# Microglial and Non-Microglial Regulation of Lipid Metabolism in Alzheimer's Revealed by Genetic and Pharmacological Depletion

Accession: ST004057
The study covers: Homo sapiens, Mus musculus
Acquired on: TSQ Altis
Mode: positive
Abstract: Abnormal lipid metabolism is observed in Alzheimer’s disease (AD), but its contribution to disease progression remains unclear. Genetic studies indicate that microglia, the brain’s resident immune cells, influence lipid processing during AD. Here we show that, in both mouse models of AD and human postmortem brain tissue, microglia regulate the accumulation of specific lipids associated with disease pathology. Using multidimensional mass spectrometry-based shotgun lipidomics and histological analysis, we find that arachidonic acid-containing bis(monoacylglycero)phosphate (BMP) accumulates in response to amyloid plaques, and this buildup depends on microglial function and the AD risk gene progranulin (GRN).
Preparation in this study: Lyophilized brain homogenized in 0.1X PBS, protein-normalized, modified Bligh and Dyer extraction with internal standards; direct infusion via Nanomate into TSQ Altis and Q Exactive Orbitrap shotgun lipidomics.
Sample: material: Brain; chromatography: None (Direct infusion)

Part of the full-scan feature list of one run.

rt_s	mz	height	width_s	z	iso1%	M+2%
314	940.0	2.7e5	10	-	-	-
314	978.1	2.6e5	9	-	-	-
315	866.0	3.3e5	8	-	-	-
315	929.0	3.4e5	6	-	-	-
315	934.1	3.3e5	10	-	-	-
315	687.0	2.6e5	9	-	-	-
316	609.9	3.3e5	9	-	-	-
316	919.2	3.3e5	14	-	-	-
317	975.1	3.1e5	12	-	-	-
319	977.1	3.1e5	14	-	-	-
319	964.1	3.2e5	7	-	-	-
320	949.7	3.3e5	42	-	-	-
321	938.2	3.4e5	11	-	-	-
321	919.6	3.4e5	270	-	-	-
321	936.2	3.2e5	10	-	-	-
323	991.3	3.2e5	28	-	-	-
323	844.2	3.0e5	10	-	-	-
323	717.9	2.9e5	8	-	-	-
327	905.7	3.4e5	10	-	-	-
327	708.0	3.4e5	12	-	-	-
327	883.1	3.2e5	6	-	-	-
327	978.0	3.0e5	6	-	-	-
327	919.9	2.9e5	18	-	-	-
328	966.2	3.4e5	16	-	-	-
328	979.1	3.0e5	24	-	-	-
328	891.1	2.8e5	13	-	-	-
328	955.0	2.5e5	5	-	-	-
328	913.0	1.9e5	6	-	-	-
329	937.9	2.1e5	6	-	-	-
330	976.0	3.2e5	8	-	-	-
330	609.9	3.0e5	7	-	-	-
331	878.2	3.3e5	12	-	-	-
331	729.8	2.6e5	6	-	-	-
332	863.2	3.4e5	13	-	-	-
332	994.9	3.1e5	9	-	-	-
333	892.1	3.3e5	22	-	-	-
333	950.6	3.1e5	7	-	-	-
334	917.2	3.1e5	16	-	-	-
335	982.0	3.3e5	18	-	-	-
335	830.9	2.9e5	7	-	-	-
337	925.3	3.2e5	12	-	-	-
337	846.1	2.9e5	4	-	-	-
339	969.5	3.1e5	6	-	-	-
339	626.7	3.2e5	6	-	-	-
339	894.2	2.8e5	7	-	-	-
340	933.1	3.0e5	14	-	-	-
340	923.0	2.2e5	8	-	-	-
341	914.0	2.9e5	5	-	-	-
342	961.1	3.0e5	7	-	-	-
343	885.9	3.1e5	14	-	-	-
343	706.8	3.1e5	10	-	-	-
343	937.0	3.0e5	6	-	-	-
344	622.7	2.3e5	7	-	-	-
345	966.0	2.8e5	12	-	-	-
347	982.9	3.2e5	18	-	-	-
347	666.8	2.9e5	10	-	-	-
347	924.0	3.4e5	30	-	-	-
347	920.1	3.3e5	12	-	-	-
347	905.0	3.3e5	10	-	-	-
349	878.0	2.0e5	5	-	-	-
350	831.2	2.9e5	6	-	-	-
350	869.9	2.8e5	10	-	-	-
351	914.2	3.4e5	9	1	83	-
352	883.0	3.2e5	12	-	-	-
352	949.9	3.1e5	9	-	-	-
352	854.9	2.3e5	6	-	-	-
352	987.5	3.4e5	29	-	-	-
352	949.2	2.5e5	6	-	-	-
353	834.0	3.0e5	12	-	-	-
354	969.5	3.1e5	15	-	-	-
355	986.9	3.2e5	19	-	-	-
355	890.2	3.2e5	5	-	-	-
356	609.7	3.0e5	7	-	-	-
356	918.2	2.8e5	13	-	-	-
357	875.9	2.1e5	6	-	-	-
359	981.1	3.4e5	10	-	-	-
359	987.9	3.0e5	10	-	-	-
359	869.0	2.4e5	7	-	-	-
360	928.1	2.6e5	7	-	-	-
360	922.2	3.2e5	6	-	-	-
360	997.8	3.0e5	6	-	-	-
362	896.1	3.3e5	5	-	-	-
362	744.0	3.3e5	5	-	-	-
363	864.8	3.2e5	6	-	-	-
363	979.4	3.2e5	39	-	-	-
364	888.0	3.1e5	7	-	-	-
364	867.9	2.5e5	8	-	-	-
364	869.1	3.1e5	5	-	-	-
365	986.2	3.4e5	18	-	-	-
366	990.1	3.3e5	20	-	-	-
367	898.3	2.9e5	10	-	-	-
368	949.6	3.4e5	27	-	-	-
368	942.2	2.4e5	8	-	-	-
368	623.5	3.4e5	12	-	-	-
368	958.3	3.3e5	8	-	-	-
369	872.1	3.4e5	9	-	-	-
369	997.4	3.4e5	8	-	-	-
370	934.0	3.1e5	13	-	-	-
370	703.9	3.1e5	8	-	-	-
371	912.0	3.3e5	12	-	-	-
372	955.0	3.0e5	8	-	-	-
373	922.0	3.2e5	6	-	-	-
374	988.1	3.4e5	11	-	-	-
374	952.1	3.3e5	14	-	-	-
375	869.1	3.2e5	4	-	-	-
375	984.2	3.0e5	13	-	-	-
375	991.9	2.9e5	18	-	-	-
376	829.9	3.3e5	6	-	-	-
377	960.5	3.3e5	16	-	-	-
378	994.1	3.2e5	43	-	-	-
378	975.2	3.0e5	13	-	-	-
379	990.3	3.4e5	8	-	-	-
379	996.2	3.3e5	13	-	-	-
380	963.3	3.3e5	10	1	97	-
380	998.1	3.1e5	12	-	-	-
380	874.9	3.4e5	11	-	-	-
382	959.2	3.4e5	22	-	-	-
382	986.5	2.9e5	11	-	-	-
383	973.3	3.3e5	6	-	-	-
384	916.0	3.4e5	9	-	-	-
384	843.2	3.3e5	4	-	-	-
385	647.7	3.3e5	5	-	-	-
385	862.4	3.1e5	6	-	-	-
385	912.1	2.9e5	5	-	-	-
386	923.0	3.2e5	12	-	-	-
386	875.9	3.2e5	7	-	-	-
387	825.0	3.2e5	3	-	-	-
387	617.8	3.0e5	7	-	-	-
387	992.8	2.3e5	4	-	-	-
388	994.5	3.0e5	5	-	-	-
392	934.1	3.0e5	17	-	-	-
392	906.1	2.5e5	5	-	-	-
393	709.0	3.2e5	3	-	-	-
393	941.3	3.0e5	9	-	-	-
394	861.4	3.4e5	7	-	-	-
394	611.6	2.6e5	5	-	-	-
394	922.1	2.4e5	6	-	-	-
396	960.2	2.9e5	14	-	-	-
396	912.3	2.9e5	6	-	-	-
396	868.1	3.3e5	13	-	-	-
396	866.9	3.2e5	11	-	-	-
397	968.1	3.3e5	7	-	-	-
397	892.0	3.0e5	7	-	-	-
400	889.9	3.4e5	11	-	-	-
401	834.0	3.1e5	10	-	-	-
401	845.2	2.9e5	13	-	-	-
401	821.9	2.8e5	6	-	-	-
403	963.2	3.4e5	10	-	-	-
403	610.7	3.4e5	10	-	-	-
404	984.1	3.3e5	16	1	51	-
404	918.9	3.2e5	26	-	-	-
404	991.0	3.2e5	7	-	-	-
404	962.3	2.6e5	14	-	-	-
405	715.9	2.6e5	7	-	-	-
407	970.3	3.4e5	13	-	-	-
407	938.9	3.0e5	7	-	-	-
407	979.6	2.8e5	10	-	-	-
408	901.0	3.3e5	7	-	-	-
408	980.4	3.0e5	8	-	-	-
408	871.9	2.9e5	3	-	-	-
408	966.0	2.9e5	9	-	-	-
408	856.0	2.7e5	10	-	-	-
408	988.2	1.8e5	6	-	-	-
409	928.0	3.0e5	6	-	-	-
410	868.9	3.4e5	6	-	-	-
410	964.2	2.7e5	8	-	-	-
410	852.1	2.4e5	6	-	-	-
411	998.3	3.3e5	14	-	-	-
412	980.0	2.3e5	5	-	-	-
413	659.8	2.3e5	6	-	-	-
415	956.2	3.2e5	18	-	-	-
415	937.6	3.0e5	7	-	-	-
